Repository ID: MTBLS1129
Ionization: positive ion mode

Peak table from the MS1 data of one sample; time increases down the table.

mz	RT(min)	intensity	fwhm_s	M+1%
261.130	6.60	3.4e3	8	-
440.408	6.61	1.0e4	3	30
282.903	6.61	3.2e3	8	-
358.369	6.61	5.1e3	3	22
251.636	6.61	3.4e3	4	-
824.538	6.61	3.2e3	3	46
319.225	6.61	3.0e3	3	-
272.933	6.62	5.5e3	7	-
251.632	6.62	3.5e3	4	33
371.766	6.62	3.5e3	8	-
343.223	6.62	7.8e3	9	33
298.273	6.62	3.0e3	4	-
752.519	6.62	3.0e3	3	-
508.374	6.63	1.8e4	4	27
273.667	6.63	5.1e3	2	-
272.659	6.63	3.9e3	3	-
506.359	6.64	1.6e4	5	27
427.301	6.64	5.9e3	4	-
368.350	6.64	5.5e3	3	-
279.229	6.64	5.5e3	5	22
780.510	6.64	5.4e3	4	42
232.930	6.64	3.9e3	3	-
428.339	6.65	4.4e3	3	-
229.139	6.65	4.3e3	3	-
279.092	6.66	9.4e3	3	-
297.241	6.66	5.8e3	9	-
736.482	6.67	7.0e3	4	41
261.130	6.67	3.7e3	3	-
437.198	6.67	3.3e3	4	-
566.344	6.67	3.3e3	3	29
510.354	6.68	6.7e3	3	27
272.933	6.68	4.9e3	7	-
766.526	6.68	3.1e3	6	50
692.464	6.69	6.9e3	4	37
117.959	6.69	3.6e3	122	-
151.096	6.69	5.5e3	3	-
305.269	6.70	2.1e4	4	17
349.293	6.70	1.4e4	3	-
692.455	6.70	6.8e3	5	38
345.194	6.70	6.3e3	4	22
722.502	6.70	5.1e3	5	45
231.904	6.70	3.9e3	3	-
389.221	6.70	3.4e3	4	30
305.266	6.70	2.0e4	3	18
350.326	6.70	1.8e4	4	20
394.352	6.70	5.0e3	4	27
150.100	6.70	4.8e3	6	-
371.769	6.72	3.7e3	4	-
267.250	6.72	3.2e3	4	-
678.478	6.72	6.8e3	5	38
648.429	6.72	6.2e3	5	-
399.258	6.72	3.4e3	7	-
279.233	6.73	7.5e3	4	-
319.220	6.73	5.3e3	6	-
427.303	6.73	4.3e3	16	-
452.313	6.74	1.0e4	5	-
279.229	6.74	6.5e3	5	-
231.907	6.74	3.5e3	4	-
634.452	6.74	8.6e3	5	38
494.359	6.74	4.9e3	2	28
428.336	6.74	4.6e3	7	29
151.034	6.74	4.2e3	28	-
437.192	6.74	3.5e3	15	-
319.224	6.76	5.9e3	6	-
604.407	6.76	5.6e3	3	33
218.151	6.76	3.2e3	3	-
595.384	6.76	3.0e3	5	36
590.425	6.76	1.0e4	5	34
551.351	6.77	3.4e3	6	45
238.943	6.77	3.1e3	6	-
261.127	6.78	4.3e3	2	-
490.328	6.79	3.3e3	4	-
546.399	6.79	9.3e3	5	33
395.272	6.79	8.5e3	4	18
560.381	6.79	5.1e3	4	34
507.333	6.79	4.8e3	4	34
372.286	6.80	9.6e3	4	22
502.372	6.80	6.1e3	6	31
217.107	6.80	5.8e3	3	-
272.933	6.80	4.8e3	3	-
341.263	6.80	3.8e3	4	-
331.261	6.80	4.4e3	14	-
439.281	6.80	3.2e3	5	33
173.133	6.81	3.0e3	5	-
463.301	6.81	5.3e3	5	-
458.348	6.81	3.3e3	5	25
115.963	6.82	9.1e3	139	-
360.362	6.82	6.7e3	3	27
419.276	6.82	6.1e3	3	25
375.250	6.83	6.9e3	8	23
430.387	6.83	4.1e3	3	29
428.370	6.84	8.7e3	3	-
452.313	6.84	1.3e4	4	24
722.519	6.84	4.0e3	4	47
419.271	6.85	5.0e3	3	-
231.904	6.85	3.2e3	7	-
386.246	6.86	3.4e3	3	-
421.233	6.86	3.1e3	11	-
362.238	6.86	5.7e3	25	-
124.961	6.86	3.4e3	55	-
454.387	6.88	3.2e3	3	42
218.151	6.88	3.0e3	5	-
371.766	6.90	4.6e3	16	-
524.372	6.91	1.4e4	4	28
312.360	6.91	4.2e3	2	-
182.961	6.91	3.8e3	46	-
362.264	6.91	5.2e3	3	-
272.933	6.92	3.7e3	3	-
231.907	6.92	3.2e3	1	-
752.523	6.92	3.1e3	6	-
786.598	6.92	1.2e4	24	-
785.587	6.92	3.0e3	24	-
413.268	6.93	5.9e3	30	24
234.040	6.93	4.9e3	25	18
400.377	6.93	4.5e3	3	34
238.943	6.93	3.1e3	10	-
338.269	6.94	5.1e3	3	-
398.762	6.94	3.4e3	62	-
396.287	6.95	7.1e3	3	27
229.142	6.95	4.9e3	4	-
709.491	6.95	3.4e3	27	-
309.204	6.96	1.1e4	4	21
197.916	6.96	3.6e3	37	-
225.911	6.97	1.1e4	50	-
297.240	6.97	5.0e3	6	20
810.595	6.97	4.0e3	14	-
272.936	6.97	3.6e3	4	-
344.282	6.98	4.0e3	3	-
261.127	6.99	5.0e3	3	-
217.104	6.99	7.0e3	13	-
133.062	6.99	4.9e3	108	-
272.933	6.99	3.0e3	5	-
441.188	7.00	1.4e4	3	18
385.291	7.00	1.4e4	4	23
425.426	7.00	7.1e3	2	-
332.331	7.01	1.5e4	1	-
241.980	7.01	1.5e4	2	-
101.949	7.01	1.3e4	2	-
188.919	7.01	1.3e4	2	-
338.342	7.01	1.1e4	2	-
318.878	7.01	1.1e4	2	-
316.054	7.01	1.1e4	2	-
231.908	7.01	9.3e3	2	-
255.944	7.01	8.2e3	10	-
319.194	7.01	7.1e3	2	-
100.112	7.01	6.1e3	2	-
77.038	7.01	5.8e3	1	-
212.071	7.01	4.4e3	1	-
310.306	7.01	3.9e3	2	-
448.289	7.02	5.5e3	4	-
341.305	7.02	5.2e3	8	25
504.306	7.02	4.6e3	3	36
464.309	7.04	3.4e3	4	-
560.408	7.04	3.0e3	22	-
468.437	7.04	6.1e3	3	38
228.231	7.04	5.8e3	4	-
608.322	7.05	6.4e3	4	35
524.606	7.05	5.5e3	3	-
229.142	7.05	4.9e3	3	-
290.669	7.05	4.7e3	3	33
705.582	7.05	4.5e3	19	32
506.358	7.05	3.8e3	4	36
69.994	7.06	4.3e3	78	-
372.272	7.06	3.1e3	9	-
735.415	7.06	4.6e3	3	39
735.423	7.07	3.9e3	4	46
355.282	7.07	8.4e3	5	-
261.130	7.07	5.1e3	7	-
376.288	7.07	5.0e3	3	-
340.287	7.07	3.1e3	5	-
376.283	7.08	4.8e3	4	-
340.283	7.08	3.6e3	3	-
577.517	7.08	3.2e3	8	-
352.283	7.09	8.5e3	3	21
304.262	7.09	3.4e3	4	-
705.587	7.10	4.8e3	3	-
724.530	7.10	4.8e3	5	-
427.309	7.10	3.8e3	5	-
472.366	7.10	4.1e3	3	-
263.237	7.10	3.0e3	4	-
280.263	7.11	5.8e3	3	-
362.240	7.11	4.1e3	10	-
372.280	7.11	6.0e3	4	23
341.266	7.11	4.7e3	3	-
441.512	7.12	8.2e3	3	-
387.287	7.12	4.5e3	4	36
295.243	7.12	4.0e3	4	29
709.486	7.12	3.2e3	7	-
229.139	7.13	7.9e3	15	-
297.238	7.13	6.7e3	4	-
419.312	7.13	3.1e3	2	-
457.268	7.13	6.4e3	3	35
412.777	7.13	3.4e3	31	-
311.255	7.14	5.2e3	4	22
437.194	7.15	4.3e3	27	-
550.385	7.15	3.7e3	4	38
344.260	7.15	7.6e3	6	19
706.521	7.15	4.9e3	3	44
359.238	7.15	3.0e3	21	-
184.110	7.15	3.0e3	3	30
